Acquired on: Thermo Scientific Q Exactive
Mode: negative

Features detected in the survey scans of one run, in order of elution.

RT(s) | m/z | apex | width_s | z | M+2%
871 | 244.130 | 1.2e5 | 10 | - | -
871 | 130.040 | 5.0e4 | 30 | - | -
876 | 95.010 | 1.1e5 | 49 | - | -
879 | 95.010 | 9.7e4 | 34 | - | -
885 | 130.040 | 4.7e4 | 31 | - | -
893 | 341.178 | 1.7e5 | 19 | - | -
894 | 96.985 | 6.2e4 | 161 | - | -
896 | 141.071 | 8.4e4 | 23 | - | -
896 | 258.921 | 4.1e4 | 105 | - | -
899 | 232.979 | 1.6e5 | 102 | - | -
899 | 156.999 | 1.0e5 | 39 | - | -
902 | 313.172 | 2.4e5 | 22 | 1 | -
902 | 174.955 | 8.7e4 | 50 | - | -
902 | 276.932 | 4.4e4 | 108 | - | -
905 | 156.944 | 5.0e4 | 82 | - | -
905 | 194.940 | 4.7e4 | 108 | - | -
905 | 189.116 | 3.8e4 | 20 | - | -
905 | 156.998 | 9.1e4 | 5 | - | -
905 | 155.947 | 7.9e4 | 99 | - | -
906 | 196.994 | 2.3e5 | 120 | - | -
906 | 173.957 | 1.4e5 | 92 | - | -
906 | 232.925 | 1.3e5 | 82 | - | -
906 | 100.986 | 1.1e5 | 125 | - | -
906 | 254.961 | 5.3e4 | 102 | - | -
906 | 340.924 | 4.6e4 | 100 | - | -
906 | 280.957 | 4.0e4 | 112 | - | -
908 | 198.954 | 7.2e4 | 119 | - | -
908 | 144.975 | 6.3e4 | 118 | - | -
908 | 336.899 | 4.6e4 | 86 | - | -
909 | 181.009 | 3.1e5 | 152 | - | -
909 | 94.951 | 1.1e5 | 25 | - | -
909 | 140.964 | 8.8e4 | 38 | - | -
911 | 121.014 | 6.4e4 | 25 | - | -
912 | 156.998 | 9.8e4 | 3 | - | -
914 | 156.998 | 9.0e4 | 4 | - | -
917 | 134.973 | 6.4e4 | 107 | - | -
917 | 176.984 | 1.3e5 | 116 | - | -
921 | 94.951 | 1.0e5 | 8 | - | -
921 | 156.998 | 1.0e5 | 7 | - | -
925 | 156.998 | 9.3e4 | 4 | - | -
